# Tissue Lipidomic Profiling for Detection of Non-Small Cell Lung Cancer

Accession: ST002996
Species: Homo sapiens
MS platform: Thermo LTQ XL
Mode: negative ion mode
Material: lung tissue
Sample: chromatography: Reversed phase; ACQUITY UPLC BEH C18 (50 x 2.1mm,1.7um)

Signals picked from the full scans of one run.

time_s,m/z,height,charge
760,162.981,5.0e4,-
760,797.965,4.5e4,2
760,853.660,4.1e4,-
760,179.070,4.1e4,-
760,960.531,4.0e4,-
760,819.586,3.9e4,-
760,855.593,3.9e4,-
760,127.013,3.6e4,-
760,113.059,3.2e4,-
760,127.038,3.1e4,-
760,154.049,2.7e4,-
760,299.258,2.7e4,-
760,125.096,2.7e4,-
761,861.641,1.2e5,-
761,146.044,5.0e4,-
761,164.034,3.0e4,-
761,117.054,2.7e4,-
761,140.034,2.6e4,-
762,704.559,3.9e5,-
762,185.081,6.1e4,-
762,223.027,4.0e4,-
762,228.015,3.9e4,-
762,165.039,3.3e4,-
763,133.998,5.4e5,-
763,145.049,9.5e4,-
763,109.998,3.6e4,-
763,166.014,3.1e4,-
763,145.014,2.8e4,-
765,133.013,2.1e5,-
765,223.133,5.1e4,-
765,139.013,4.8e4,-
765,283.191,4.0e4,-
765,113.987,4.0e4,-
765,126.018,3.8e4,-
765,112.969,3.4e4,-
765,619.585,2.9e4,-
765,250.144,2.8e4,-
766,835.625,1.8e5,-
766,908.639,7.9e4,-
766,132.029,5.1e4,-
766,122.034,4.4e4,-
766,152.034,4.4e4,-
766,793.558,3.7e4,-
766,138.008,3.3e4,-
766,227.128,3.0e4,-
766,135.969,2.7e4,-
767,592.565,1.6e5,-
767,1170.791,1.3e5,2
767,792.590,1.2e5,1
767,677.583,8.5e4,-
767,899.686,3.4e4,-
767,199.096,3.3e4,-
767,155.035,3.1e4,-
768,641.581,1.2e5,-
768,970.720,7.2e4,-
768,117.018,5.5e4,-
768,112.971,2.8e4,-
769,822.635,4.5e4,-
769,145.085,4.2e4,-
769,143.033,3.8e4,-
770,630.540,2.2e5,-
770,729.611,1.7e5,-
770,112.982,1.5e5,-
770,136.862,8.2e4,-
770,694.616,7.0e4,-
770,221.154,5.7e4,-
770,765.561,4.2e4,-
770,826.640,4.1e4,-
770,803.565,3.9e4,-
770,172.096,3.4e4,-
770,163.039,3.4e4,-
770,157.014,3.1e4,-
772,593.569,9.7e4,-
772,295.227,4.8e4,-
772,910.649,3.6e4,-
772,101.023,2.9e4,-
773,178.976,3.0e5,-
773,249.977,1.6e5,-
773,787.619,6.5e4,-
773,218.010,4.7e4,-
773,215.128,3.9e4,-
773,141.054,3.4e4,-
774,831.611,8.4e4,-
774,732.612,5.3e4,-
774,137.034,3.7e4,-
775,133.998,5.1e5,-
775,116.024,9.2e4,-
775,1170.289,8.2e4,-
775,730.616,6.1e4,-
775,938.782,5.0e4,-
775,139.038,4.4e4,-
775,817.643,3.6e4,-
775,167.070,2.9e4,-
776,644.596,3.9e5,1
776,761.601,1.6e5,-
776,764.602,9.8e4,1
776,666.058,7.6e4,-
776,142.039,4.1e4,-
776,116.927,4.0e4,-
776,130.039,3.7e4,-
776,207.050,3.3e4,-
777,159.001,3.4e4,-
777,973.644,3.4e4,-
777,703.599,3.0e4,-
777,718.598,2.9e4,-
777,647.465,2.8e4,-
779,129.018,8.5e4,-
779,725.530,5.4e4,-
779,311.222,4.3e4,-
779,134.046,3.5e4,-
779,175.025,3.1e4,-
779,714.609,3.0e4,-
780,197.009,3.4e4,-
780,143.034,2.9e4,-
780,698.620,2.8e4,-
780,800.626,2.8e4,-
781,734.629,1.1e5,-
781,862.645,4.9e4,-
781,189.007,4.1e4,-
781,170.009,3.7e4,-
781,170.045,2.9e4,-
781,117.054,2.8e4,-
782,631.544,1.0e5,-
782,863.685,4.7e4,-
782,231.999,3.8e4,-
783,788.620,5.1e4,-
783,230.031,3.2e4,-
783,818.623,2.6e4,-
784,683.575,3.8e5,-
784,735.587,4.9e4,-
784,283.263,4.2e4,-
784,176.961,3.6e4,-
785,710.602,6.0e4,-
785,648.912,2.9e4,-
785,183.101,2.7e4,-
787,313.238,4.9e4,-
787,193.086,4.1e4,-
787,737.530,3.7e4,-
787,177.018,3.2e4,-
787,109.998,2.9e4,-
788,657.560,1.6e5,1
788,735.632,5.2e4,-
788,180.005,2.7e4,-
789,111.007,3.3e4,-
791,684.578,1.0e5,-
791,265.147,9.5e4,-
791,165.018,5.5e4,-
791,157.086,4.5e4,-
791,686.585,4.5e4,-
791,152.034,3.5e4,-
792,619.585,6.9e4,-
792,738.586,6.0e4,-
792,460.329,4.4e4,-
792,135.969,4.0e4,-
794,756.587,3.3e5,-
794,698.910,8.4e4,-
794,233.154,6.4e4,-
794,892.604,4.6e4,-
794,158.977,3.3e4,-
795,248.972,4.4e4,-
795,894.661,4.2e4,-
796,990.708,4.0e5,-
796,869.610,2.1e5,-
796,773.532,2.1e5,-
796,670.598,1.9e5,1
796,743.607,1.3e5,1
796,896.676,9.0e4,1
796,858.609,7.1e4,-
796,186.112,6.0e4,-
796,921.638,4.6e4,-
796,154.013,2.8e4,-
797,133.998,5.3e5,-
797,860.638,2.5e5,-
797,772.640,2.0e5,-
797,1183.798,1.9e5,-
797,757.593,1.5e5,-
797,716.558,1.4e5,-
797,236.104,9.9e4,-
797,294.178,8.9e4,-
797,785.612,7.6e4,-
798,777.961,3.8e5,2
798,870.664,2.1e5,-
798,1171.293,9.4e4,-
798,802.595,8.1e4,-
798,646.605,7.3e4,-
798,269.211,5.9e4,-
798,116.927,5.0e4,-
798,182.018,4.7e4,-
798,285.207,4.1e4,-
799,367.263,2.1e5,1
799,899.646,2.0e5,1
799,886.653,1.7e5,1
799,792.553,1.2e5,-
799,772.511,1.2e5,-
799,115.038,4.6e4,-
800,1185.733,3.1e5,-
800,906.633,2.8e5,1
800,696.614,2.7e5,1
800,991.712,2.7e5,-
800,1154.776,2.5e5,-
800,1181.795,2.1e5,1
800,747.570,1.7e5,-
800,618.581,1.4e5,-
800,912.668,1.4e5,-
800,919.625,1.2e5,-
800,946.689,1.0e5,-
800,817.643,1.0e5,-
800,938.685,7.9e4,-
800,863.689,7.2e4,-
800,717.562,7.2e4,-
800,172.652,6.5e4,-
800,891.598,6.4e4,-
800,213.669,6.3e4,-
800,227.020,5.9e4,-
802,808.665,4.8e5,1
802,742.574,3.8e5,1
802,848.615,3.4e5,1
802,843.657,2.3e5,-
802,792.586,1.1e5,-
802,959.523,9.0e4,-
802,936.578,8.5e4,-
802,481.331,8.3e4,-
802,194.009,6.6e4,-
802,733.610,6.4e4,-
803,782.650,3.4e5,-
803,775.950,1.3e5,-
803,1019.736,9.9e4,-
803,836.625,9.5e4,-
803,902.703,7.9e4,-
803,1182.292,6.9e4,2
803,119.023,4.3e4,-
804,637.587,4.7e5,-
804,831.596,4.5e5,-
804,1186.736,3.0e5,-
804,783.965,2.3e5,2
804,1155.780,1.8e5,-
804,726.624,1.3e5,-
804,106.003,1.2e5,-
804,841.577,1.0e5,-
804,1170.288,8.6e4,-
804,893.609,8.3e4,-
804,706.590,8.2e4,-
804,811.670,7.8e4,-
804,1192.792,7.0e4,-
804,714.625,5.6e4,-
805,1166.777,3.6e5,1
805,799.666,2.4e5,-
805,768.590,1.3e5,1
805,868.644,6.8e4,-
806,880.687,2.4e5,1
806,191.018,1.9e5,-
806,819.592,1.7e5,-
806,792.613,1.6e5,-
806,920.637,1.5e5,-
806,1198.802,1.5e5,-
806,834.527,1.4e5,-
806,992.717,1.3e5,-
806,764.581,1.0e5,-
806,893.696,8.8e4,1
806,810.674,7.3e4,-
806,812.667,6.9e4,-
806,458.421,6.3e4,-
807,856.609,2.9e5,1
807,840.572,1.7e5,-
807,939.680,1.2e5,-
807,828.575,1.0e5,-
807,744.586,9.3e4,-
807,660.593,8.7e4,-
807,960.025,8.6e4,-
809,824.615,5.3e5,1
809,903.717,3.6e5,1
809,1178.776,1.7e5,-
809,459.326,1.7e5,1
809,783.651,1.6e5,1
809,920.676,1.6e5,1
809,773.649,1.4e5,-
809,664.623,1.2e5,-
809,794.606,1.1e5,-
809,892.605,9.9e4,-
809,867.592,9.9e4,-
809,894.659,6.8e4,-
809,883.625,6.4e4,-
809,797.587,6.0e4,-
810,818.586,3.9e5,-
810,778.616,3.3e5,-
810,727.621,2.9e5,1
810,787.532,2.8e5,-
810,700.601,2.5e5,1
810,632.597,2.1e5,1
810,688.588,1.4e5,-
810,791.598,1.0e5,-
810,1030.740,8.7e4,-
810,1199.806,8.6e4,-
810,840.657,8.6e4,-
810,131.033,8.1e4,-
810,1161.733,7.7e4,-
810,424.329,5.7e4,-
810,211.153,5.5e4,-
810,295.227,4.6e4,-
811,695.594,5.4e5,-
811,861.549,5.1e5,1
811,1187.748,4.5e5,1
811,1004.725,4.3e5,1
811,810.527,4.1e5,-
811,838.559,3.5e5,-
811,836.542,2.9e5,-
811,802.559,2.8e5,-
811,423.326,9.5e4,-
811,1177.798,8.3e4,2
811,805.636,8.1e4,-
811,624.557,7.3e4,-
811,1079.730,6.6e4,-
812,812.543,4.4e5,-
812,785.650,3.8e5,1
812,720.576,3.5e5,1
812,814.559,3.2e5,-
812,642.559,2.5e5,1
812,760.513,2.5e5,-
812,505.331,1.5e5,-
812,694.594,1.2e5,-
812,138.018,8.5e4,-
812,196.983,8.4e4,-
812,233.154,5.4e4,-
813,913.663,3.6e5,1
813,716.523,2.4e5,-
813,1179.780,1.4e5,-
813,647.464,1.3e5,1
813,187.940,1.2e5,-
813,752.599,1.1e5,-
813,913.582,9.2e4,-
813,606.583,8.7e4,-
813,904.655,6.9e4,-
813,297.243,6.0e4,-
813,143.070,5.9e4,-
814,820.643,4.6e5,1
814,864.568,3.7e5,1
814,610.540,2.5e5,-
814,803.627,2.2e5,1
814,696.593,2.1e5,-
814,811.530,2.0e5,-
814,888.566,1.9e5,1
814,839.561,1.9e5,-
814,824.660,9.7e4,-
814,698.585,8.9e4,-
814,102.523,5.5e4,-
815,777.561,3.6e5,-
815,866.588,2.4e5,-
815,948.705,2.3e5,1
815,850.629,2.0e5,1
815,231.931,1.9e5,-
815,835.532,1.5e5,-
815,313.078,1.4e5,-
815,239.059,1.3e5,-
815,776.599,1.3e5,1
815,165.039,1.2e5,-
815,132.866,5.9e4,-
817,837.547,1.8e5,-
817,223.027,1.6e5,-
817,890.693,1.2e5,-
817,736.528,1.1e5,-
818,727.548,2.3e5,-
818,790.595,1.5e5,-
818,776.453,1.2e5,-
818,959.522,1.1e5,-
818,173.081,1.0e5,-
818,668.618,8.5e4,-
818,697.481,7.9e4,-
818,1170.790,7.6e4,-
818,225.060,7.4e4,-
818,778.965,6.6e4,-
818,303.232,6.2e4,-
818,269.211,6.1e4,-
819,868.687,5.3e5,1
819,1034.735,2.2e5,1
819,662.573,3.9e4,-
820,701.509,2.5e5,-
820,673.481,2.4e5,-
820,790.975,2.2e5,2
820,859.638,2.0e5,-
820,786.600,1.6e5,-
820,611.544,1.1e5,-
820,769.556,1.1e5,-
820,812.617,9.6e4,-
820,131.202,7.2e4,-
821,728.639,2.9e5,-
821,910.658,2.7e5,1
821,624.593,2.0e5,-
821,249.977,7.2e4,-
821,132.019,6.2e4,-
821,135.018,4.5e4,-
822,723.493,2.0e5,1
822,884.637,1.2e5,-
824,888.668,4.6e5,1
824,914.684,2.9e5,-
824,813.546,2.3e5,-
824,862.654,2.0e5,-
825,732.587,2.5e5,-
825,671.465,1.5e5,-
826,689.619,4.7e5,-
826,173.407,2.9e5,-
